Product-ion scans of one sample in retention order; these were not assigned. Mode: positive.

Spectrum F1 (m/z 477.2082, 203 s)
460.3658:100 459.3603:80 271.1314:47 403.3108:43 345.2986:29 285.2119:18 217.0912:13 255.1519:8 211.1477:7 329.2065:7 197.1210:6 445.3905:6 269.1999:5 395.1269:5 385.3176:4 123.0850:3 137.0634:3 468.7708:3 195.1642:3 419.2508:3 443.3648:3 213.1343:2

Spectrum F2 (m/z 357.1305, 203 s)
357.1270:100 209.0778:45 283.0966:23 137.0568:22 225.0520:21 123.0415:16 197.0779:15 128.9530:12 140.1428:11 265.1031:10 144.9269:9 269.1366:7 191.0387:5 251.0872:5 199.0362:5 223.0718:4 141.1455:3 175.0345:3 217.0803:3 223.0934:3 197.0567:2 213.0516:2

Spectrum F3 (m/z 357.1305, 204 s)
283.0639:100 209.0482:52 225.0389:31 348.7866:29 339.1850:16 136.9830:16 265.0537:16 197.0880:15 269.0693:13 199.0536:10 123.0211:8 340.2322:7 297.0050:6 211.0307:6 275.0214:6 245.1623:5 310.2694:5 215.0508:4 299.0990:4 223.2256:4 253.1512:4 137.8730:4

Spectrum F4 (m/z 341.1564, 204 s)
267.1046:100 209.0144:99 193.0881:44 137.0526:29 281.1663:24 323.2221:22 263.1174:13 140.0648:13 235.1206:13 253.1951:11 183.1041:10 179.1819:9 175.1179:7 123.1109:7 259.2057:6 191.0768:5 221.2478:5 181.0709:5 167.1987:5 249.2069:5 224.1235:4 266.2876:4

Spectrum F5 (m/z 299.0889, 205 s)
225.1470:100 281.1989:57 140.0918:51 211.1371:28 217.1685:25 226.2401:21 271.3013:15 282.2770:13 239.2120:12 267.2355:12 123.1410:11 209.1845:10 241.2491:7 141.1667:7 185.2074:6 251.2641:5 198.9832:5 227.2080:5 155.1846:4 254.2251:4 212.9220:4 240.1877:3

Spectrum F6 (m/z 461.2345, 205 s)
255.1193:100 461.2385:79 195.0984:50 269.1349:43 181.0829:43 329.1583:35 123.0413:26 137.0571:24 183.0622:22 387.2010:22 197.0775:16 329.1291:12 313.1612:12 253.1393:9 128.9528:8 209.1149:8 138.0649:7 237.1093:7 237.1452:6 217.0809:5 271.0957:5 429.2112:4

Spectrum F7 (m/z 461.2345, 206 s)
387.2512:100 255.1635:83 329.2024:69 269.1949:51 195.0856:50 181.0318:17 313.2136:17 237.1756:14 137.0834:14 429.3391:12 197.1519:12 253.1811:11 209.2625:11 443.3922:10 369.2085:10 123.0946:10 444.4006:10 271.1097:9 427.4443:8 403.2513:8 417.0771:8 183.0318:8

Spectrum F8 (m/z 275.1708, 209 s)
59.0805:100 258.1443:44 257.1350:32 240.0602:18 233.0994:9 217.1742:8 171.1631:7 243.1725:7 219.1034:6 201.1659:6 191.2211:6 215.1772:5 228.1307:5 230.2330:4 229.1837:4 256.0308:3 145.0141:2 159.1400:2 113.0882:2 153.0764:2 156.2045:2

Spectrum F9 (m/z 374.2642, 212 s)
158.1440:100 300.2061:59 356.0672:50 357.1496:49 358.0697:24 311.1423:18 299.2699:17 225.1112:15 214.1188:12 316.1072:12 285.1506:11 314.2935:11 307.1913:11 239.1523:11 286.1632:11 346.2966:10 328.2135:10 169.1312:10 331.1806:10 330.1538:10 297.1833:8 329.1707:8

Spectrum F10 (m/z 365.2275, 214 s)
347.2026:100 183.1566:17 305.1659:16 348.1983:15 302.3006:14 283.3345:11 267.1069:10 181.1650:9 319.2953:9 321.1988:9 291.1112:9 195.2322:9 337.2302:8 171.1407:8 185.1508:8 249.2867:8 179.1718:8 329.3975:7 333.3331:7 227.2533:6 268.0713:6 322.0884:6

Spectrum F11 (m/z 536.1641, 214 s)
299.0610:100 281.0504:51 149.0445:43 415.0354:42 344.9755:21 167.0549:20 359.0276:16 223.0630:10 221.0838:9 239.0939:7 341.0168:6 225.0428:4 503.1076:2 297.0809:2 326.9637:2

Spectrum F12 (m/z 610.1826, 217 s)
355.0688:100 285.0086:27 221.0835:24 299.0607:21 239.0941:16 149.0443:14 281.0500:10 415.0352:10 418.9942:9 400.9839:9 167.0548:7 344.9748:5 225.0419:2

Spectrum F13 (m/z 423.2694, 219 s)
406.2961:100 325.0741:91 404.6825:88 414.7963:86 277.0492:73 293.0750:61 365.1883:47 415.4233:43 363.2327:41 276.0960:38 294.0115:36 311.0291:35 387.3624:33 379.1259:33 343.0497:31 151.1833:30 360.8612:29 377.4188:28 333.3070:27 261.1150:27 290.9677:26 401.8864:26

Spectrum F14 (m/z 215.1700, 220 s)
185.1713:100 197.0942:33 140.0703:12 169.1153:9 127.1452:9 187.2050:7 99.1256:4 198.0779:4 123.1372:4 155.1467:3 95.1183:3 158.9773:3 158.1483:3 141.1656:3 181.0237:3 116.1466:2 170.1855:2

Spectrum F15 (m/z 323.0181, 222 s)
305.3293:100 239.1259:34 287.1997:25 263.1863:23 279.2651:19 235.9364:18 265.0890:16 249.9170:13 179.1537:12 151.1923:8 291.2879:8 252.1672:8 211.0150:8 277.0654:7 156.0975:6 264.2661:6 82.9589:6 244.1080:6 251.2851:5 195.1600:5 293.1756:5 140.1693:5

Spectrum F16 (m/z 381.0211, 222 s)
381.0205:100 156.9485:11 140.1424:6 164.9288:5 124.0299:3 202.9713:3 363.1549:3 98.0221:3 278.1172:3 330.7546:3 91.9326:3

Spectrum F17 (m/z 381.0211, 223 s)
363.1135:100 364.1790:22 290.9507:15 362.4320:11 345.1878:7 372.2601:5 320.9580:4 282.9659:4 181.1716:3 269.2458:3 336.0689:3 171.0974:2 289.2831:2 232.1907:2 209.0817:2

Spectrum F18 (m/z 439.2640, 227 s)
409.2897:100 421.3685:93 407.2603:64 223.0935:49 239.1848:46 375.3391:40 381.3307:39 171.1616:36 251.2379:28 379.2327:26 428.3669:25 363.3372:21 403.4008:21 140.1778:18 383.1744:16 422.3329:16 327.2423:13 365.3155:13 410.2107:13 300.3360:12 267.2237:12 252.2184:12

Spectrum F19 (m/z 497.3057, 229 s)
465.3064:100 488.5265:73 271.2207:31 480.2115:24 479.2599:24 195.0797:14 255.2684:14 241.2388:9 297.2425:8 315.2990:8 485.8560:8 171.2106:7 439.3575:6 489.3606:6 437.3135:5 239.1674:5 325.2697:4 281.2615:4 453.1740:4 461.2357:3 435.1364:3 271.8968:3

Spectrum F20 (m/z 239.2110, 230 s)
133.0352:100 221.1014:34 177.0565:31 89.0163:29 222.1821:21 140.0878:12 151.0464:11 195.0539:10 166.1288:9 123.0829:7 181.0927:4 58.0632:3 193.1305:3 211.2026:3 203.1006:2

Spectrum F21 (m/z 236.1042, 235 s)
236.1042:100 219.1016:25 178.0624:22 97.0886:15 150.0312:1 177.0547:1 146.0810:1 150.1120:1 218.0941:1 218.1165:1 190.0626:1 114.0911:1 219.1507:1

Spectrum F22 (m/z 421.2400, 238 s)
412.7812:100 403.2193:17 404.3421:6 389.3474:5 347.3237:4 361.3271:2

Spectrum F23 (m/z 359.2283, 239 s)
143.0592:100 342.1699:15 285.1272:13 341.2407:13 271.1831:12 211.1240:10 255.1415:8 227.0503:5 197.0720:4 299.1541:4 122.9855:3 138.1290:3 213.0794:3 327.2174:2 301.2158:2 136.9885:2 329.2495:2

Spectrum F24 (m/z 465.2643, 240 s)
456.7579:100 447.3577:19 448.2982:11 251.1187:7 433.2300:6 223.0567:6 271.1680:5 265.1631:4 345.1629:3 446.5150:3 407.2719:3 389.2730:3 453.3641:2

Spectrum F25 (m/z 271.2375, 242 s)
156.1399:100 74.1044:46 253.1653:27 254.2125:27 195.0991:24 197.0625:18 113.0440:13 171.1816:8 140.0984:8 180.2108:6 137.0560:5 139.1142:5 239.2083:4 225.2304:4 213.1783:4 123.0449:3 183.1114:3 235.1102:3 125.1201:2 211.1053:2 138.0651:2

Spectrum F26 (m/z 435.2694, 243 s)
417.2151:100 361.2520:67 418.1568:58 255.2013:52 403.2715:49 269.2108:48 229.1335:44 329.3245:43 271.1709:42 187.1178:40 377.1804:34 287.1430:32 322.9987:28 343.2226:27 289.1257:27 401.3470:26 387.2783:25 195.1655:24 347.2227:23 341.3013:21 211.0751:21 227.1334:20

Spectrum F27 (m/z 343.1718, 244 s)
211.0750:100 255.0999:77 269.1030:49 283.1657:37 195.0989:24 325.2007:19 123.0293:17 183.0518:17 181.1561:16 285.1760:14 143.0602:12 313.1332:10 225.1769:10 136.9931:8 311.2764:7 138.0032:5 307.3734:5 153.0191:5 267.1865:5 273.2669:5 212.0209:4 326.3106:4

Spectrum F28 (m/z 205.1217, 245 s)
187.1296:100 149.1553:95 188.0712:65 177.1678:55 163.1458:50 159.0453:32 84.0822:15 161.2029:15 109.0079:11 145.0889:6 147.1254:5 129.1452:5 131.0323:5 169.1672:5 150.9864:4 128.1367:4 98.9788:3 130.1527:3 120.0830:3 91.0920:2 106.1301:2 191.1151:2

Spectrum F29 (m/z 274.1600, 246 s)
239.1270:100 193.1217:69 211.1322:56 221.1166:52 113.0595:51 111.0801:31 257.1374:27 169.1217:16 274.1596:14 111.0439:14 101.0595:14 183.1373:9 109.0645:9 175.1113:8 165.1273:6 203.1053:5 147.1167:4 151.1120:3 140.1440:3 183.1008:3

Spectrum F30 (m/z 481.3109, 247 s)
472.8351:100 405.2368:68 369.2524:57 463.3931:52 265.1638:46 239.1283:45 387.1622:43 423.3311:37 157.0099:26 421.3132:14 123.1357:13 181.1519:11 215.0739:10 349.3003:9 464.4878:9 437.2979:9 407.2377:9 462.7007:8 353.3051:8 295.2400:8 438.4417:8 173.1156:7

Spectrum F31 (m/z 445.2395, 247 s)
371.2506:100 253.1614:76 195.0624:67 313.1699:60 181.0732:37 311.1983:27 239.1273:19 429.1125:16 237.0878:16 183.0504:15 255.1303:14 137.0259:13 385.3232:9 427.3806:8 122.9961:8 197.0433:7 297.2440:6 295.1295:6 267.2228:5 413.2523:5 355.2545:5 436.7516:5

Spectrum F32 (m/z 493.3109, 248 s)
239.0602:100 187.1058:96 461.2425:75 419.2556:31 475.2903:27 464.2815:26 279.0747:13 417.2486:13 270.9742:12 345.1539:12 277.1196:12 399.2023:12 195.0951:12 287.1303:11 429.2741:10 267.1461:9 293.2072:8 227.0552:8 255.1365:8 285.0823:7 476.3296:7 197.0733:7

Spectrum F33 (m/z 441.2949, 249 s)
187.1427:100 309.1650:97 140.1425:70 195.0991:65 353.1927:63 367.1772:62 309.1313:59 383.2044:46 323.1455:42 223.0968:39 381.2170:39 292.3318:32 295.1478:31 253.1415:31 251.0926:29 207.0966:27 137.0578:27 195.1308:26 168.0960:25 369.2993:24 97.0643:23 106.9100:22

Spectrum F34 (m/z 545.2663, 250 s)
329.1560:100 239.0996:88 255.1194:21 137.0570:12 197.0777:11 181.0829:10 183.0622:10 299.1223:8 123.0413:7 281.1350:6 195.0990:6 457.2408:6 339.1754:5 187.1432:5 223.0923:5 253.1395:5 207.0739:4 209.0784:3 383.2024:3 197.1127:3 269.1361:3 311.1822:3

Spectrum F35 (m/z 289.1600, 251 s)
289.1611:100 149.0594:23 215.1455:20 265.1787:19 136.9470:19 97.0647:18 211.1087:17 268.7531:16 121.9737:15

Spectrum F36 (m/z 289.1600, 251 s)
271.1478:100 272.1809:90 242.2334:18 243.1830:16 257.2355:15 157.1335:12 138.1659:10 123.1427:8 156.1144:8 231.1800:8 215.1129:7 247.2276:7 274.1286:6 273.3384:6 95.1057:6 233.0649:6 229.1716:5 173.1658:5 140.1735:5 251.2472:5 159.1990:4 232.1986:4

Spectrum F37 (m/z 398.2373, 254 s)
363.2551:100 380.3353:64 329.2620:26 295.2988:25 389.6661:23 362.3133:20 338.3151:19 381.3616:15 195.1824:7 181.1532:7 140.1719:7 345.2867:6 267.2048:6 340.2993:5 323.3327:5 99.1105:5 141.1274:5 339.1852:5 187.1439:5 366.3459:5 263.3252:5 103.0974:4

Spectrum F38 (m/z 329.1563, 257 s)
329.1565:100 255.1196:44 137.0570:19 183.0623:18 197.0777:13 123.0414:10 181.0831:10 195.0986:7 138.0650:4 239.0883:3 197.1144:3 165.0516:3 125.0207:2 237.1089:1 95.0467:1 121.0623:1 136.0496:1

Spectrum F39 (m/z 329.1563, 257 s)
255.0934:100 136.9817:31 183.0285:27 197.0562:24 195.0600:20 181.0460:16 123.0664:12 239.1337:10 311.1913:6 165.0390:6 137.9824:4 271.1649:4 237.1824:4 211.2050:4 94.9823:3 152.0606:3 269.1836:3 139.0689:3 297.3156:2

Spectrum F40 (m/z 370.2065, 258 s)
353.2120:100 265.1673:23 177.0766:17 133.0510:8 221.0691:6 352.2507:6 89.0365:5 354.0960:3 309.1934:2

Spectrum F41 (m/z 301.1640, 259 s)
283.2650:100 284.2537:26 156.1317:24 255.2712:20 138.1384:20 213.1332:18 269.2521:16 123.0802:15 183.2077:15 227.2011:11 155.1746:11 243.2179:11 97.0918:10 140.1387:10 273.2511:7 139.1083:7 254.2141:7 241.2807:7 228.1206:6 195.0761:6 165.1979:6 201.0852:5

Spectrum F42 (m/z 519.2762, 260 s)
519.2733:100 195.0986:58 255.1196:52 253.1405:45 313.1617:44 181.0831:38 387.2000:29 445.2400:26 327.1772:24 239.1248:21 123.0415:15 459.2918:15 311.1824:14 371.2037:13 137.0570:12 267.1561:10 237.1454:10 139.0727:10 183.0623:9 197.0780:7 187.1436:7 295.1511:6

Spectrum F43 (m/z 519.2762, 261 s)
445.3262:100 387.2581:58 313.1977:50 255.1435:48 195.1060:48 253.1705:45 327.2220:44 459.3560:35 181.0646:22 267.1623:18 371.2730:18 311.2145:18 239.1585:13 237.1587:12 187.1704:12 385.2943:10 487.3417:10 295.1980:9 427.2900:9 251.2315:7 197.1055:7 501.5103:6

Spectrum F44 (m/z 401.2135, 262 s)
313.2262:100 327.2354:88 269.1850:83 195.1528:66 253.1858:58 341.2549:42 181.1392:40 383.3213:27 255.1931:23 211.1207:23 239.1950:16 137.0655:16 123.0784:12 283.2017:12 183.1082:10 269.7856:9 267.1036:9 197.1519:8 251.2113:8 268.1567:7 369.3485:7 323.2810:6

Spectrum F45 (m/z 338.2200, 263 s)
140.1425:100 254.1125:93 280.1586:75 205.0801:39 229.1617:38 298.0762:37 320.1798:36 97.0648:34 276.7789:32 307.8226:31 164.1021:30 284.0781:30 221.2266:30

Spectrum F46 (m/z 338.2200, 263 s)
320.2844:100 123.1023:72 115.0490:65 321.2259:62 141.0965:24 292.2867:22 303.2154:22 254.2165:21 289.1936:18 145.1150:17 306.2676:16 280.1989:16 236.1811:11 206.2570:10 205.2152:8 171.1685:8 245.2141:8 264.2135:7 291.3634:7 225.2487:7 282.2017:7 269.2408:6

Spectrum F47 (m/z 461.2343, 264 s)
255.1196:100 461.2334:90 195.0986:53 181.0830:38 269.1353:36 329.1575:28 387.2021:26 123.0414:26 137.0569:24 401.2500:19 313.1618:19 329.1848:16 183.0622:16 253.1403:14 197.0780:13 237.1455:10 209.1143:8 271.1513:8 239.1243:6 139.0726:6 138.0647:6 237.1093:6

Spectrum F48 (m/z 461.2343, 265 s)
387.2286:100 255.0871:94 329.1783:61 269.1295:42 195.0479:39 401.2692:37 181.0488:20 313.1903:18 253.1211:15 237.1074:14 137.0056:14 197.0478:11 327.2387:11 271.1329:9 209.0789:9 443.2883:8 429.2677:8 183.0106:7 123.0786:7 239.1147:6 369.2525:5 343.2180:5

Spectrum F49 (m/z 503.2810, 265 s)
503.2823:100 311.1819:44 253.1403:42 195.0984:39 429.2446:30 371.2031:28 181.0829:21 133.0855:18 239.1247:17 297.1663:15 369.2238:13 197.1142:9 255.1193:9 139.0726:9 137.0569:7 313.1616:6 209.1140:6 140.0803:6 179.1037:6 123.0413:5 183.0623:5 355.2069:5

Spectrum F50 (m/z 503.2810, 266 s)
429.2769:100 311.1906:76 253.1111:69 371.2128:53 195.0410:50 485.3267:48 369.2273:33 239.0760:24 486.2955:22 181.0334:18 297.1802:16 494.8315:16 397.3318:12 309.2172:12 177.0489:12 133.0280:11 325.2329:10 255.1117:10 353.3004:9 137.0648:9 197.0698:9 383.2532:8

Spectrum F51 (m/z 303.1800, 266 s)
285.1504:100 271.1424:90 286.0862:68 267.2794:24 257.1565:21 239.2830:16 215.1531:14 228.2417:12 245.2534:12 169.1350:10 229.2091:8 204.2261:8 268.2316:8 153.0418:8 286.8723:8 187.2417:7 129.8423:7 275.2480:7 211.8773:6 272.0894:6 157.1034:6 240.1436:5

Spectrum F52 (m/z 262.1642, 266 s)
97.0644:100 127.0744:58 114.8932:44 181.0882:41 165.9484:41 163.8324:40 168.9106:40 211.9713:40 190.0310:39 96.8795:36 182.0398:36 124.1503:34

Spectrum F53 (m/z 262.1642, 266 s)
245.1456:100 227.1275:98 244.2345:50 217.1846:38 97.0919:33 127.1537:24 185.1028:17 99.0389:15 139.1564:12 226.2652:12 243.2972:10 115.1256:10 188.1072:10 113.1161:9 209.2308:8 167.1917:7 171.1090:6 204.2394:5 124.9226:5 131.0904:5 228.0797:5 225.2253:5

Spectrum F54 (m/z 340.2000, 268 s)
322.1982:100 250.1105:48 323.1757:30 308.1831:17 140.1412:9 266.2973:9 304.3409:9 267.2197:8 293.2261:8 298.3202:7 168.0937:7 154.0779:7 123.1134:7 280.2795:7 187.1622:7 155.1478:7 264.9989:7 281.1862:6 278.3179:6 325.2059:5 294.2439:5 195.1834:5

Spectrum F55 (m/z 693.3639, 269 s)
387.2043:100 329.1627:65 676.4261:34 675.4630:18 561.4990:10 401.2525:10 619.4229:10 487.3506:9 661.4973:9 369.2367:7 311.2279:7 255.1789:6 605.4732:6 633.5420:6 297.2175:6 403.1826:5 501.3947:4 371.3078:4 239.1917:4 313.2667:4 425.1588:4 632.2754:4

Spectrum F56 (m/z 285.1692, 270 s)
267.1395:100 183.0946:38 239.1091:37 229.2047:30 197.1934:27 253.2363:21 211.1312:19 123.0433:17 140.1555:17 137.0385:12 167.1199:11 227.1335:11 156.1055:10 184.1712:9 249.2322:9 171.1618:9 268.2924:8 225.1464:8 270.1720:7 257.3000:6 169.0421:6 185.2327:6

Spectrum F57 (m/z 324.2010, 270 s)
165.0880:100 255.1558:34 151.0724:29 211.1296:26 209.1141:18 193.0829:13 140.1430:11 251.1247:9 267.1197:7 123.0800:6 183.0623:6 233.1500:5 279.1927:3 181.0835:3 237.1471:3 137.0956:3 123.1170:3 121.1011:2 307.1484:2 95.0852:2 123.0413:2 277.1892:2

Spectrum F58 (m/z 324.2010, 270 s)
255.1567:100 307.2419:28 211.1114:24 193.0420:18 267.1076:12 265.1575:11 251.1880:11 165.1262:11 293.1252:9 209.2127:9 183.0812:7 233.2017:6 237.1633:6 247.2402:5 295.2692:5 179.1191:4 181.1163:4 150.9920:4 308.3621:4 279.2126:4 207.1339:4 283.2138:4

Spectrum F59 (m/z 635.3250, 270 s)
133.0855:100 311.1822:94 253.1400:66 369.2231:61 195.0987:60 313.1615:45 429.2443:43 561.3234:40 371.2031:39 503.2802:34 181.0826:33 239.1246:32 443.2581:31 255.1194:30 297.1669:28 90.0630:25 134.0889:23 197.1143:21 139.0725:20 355.2088:19 177.1120:19 383.2399:16

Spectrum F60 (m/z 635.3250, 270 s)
329.1535:100 618.4083:94 561.4036:65 369.3051:34 503.3107:33 311.2685:31 253.1823:28 603.3738:22 313.2462:22 443.3619:22 429.2760:21 371.2703:19 617.4136:17 255.1476:16 575.4161:16 530.4365:15 383.2784:15 194.9827:13 626.8703:12 297.1546:12 353.3202:12 239.1391:12

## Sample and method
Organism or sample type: Homo sapiens
Acquired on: LTQ Orbitrap Velos
Time: 0 h
Material: primary human airway epithelial cells
Method: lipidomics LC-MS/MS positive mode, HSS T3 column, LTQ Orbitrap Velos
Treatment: mock infection
Project: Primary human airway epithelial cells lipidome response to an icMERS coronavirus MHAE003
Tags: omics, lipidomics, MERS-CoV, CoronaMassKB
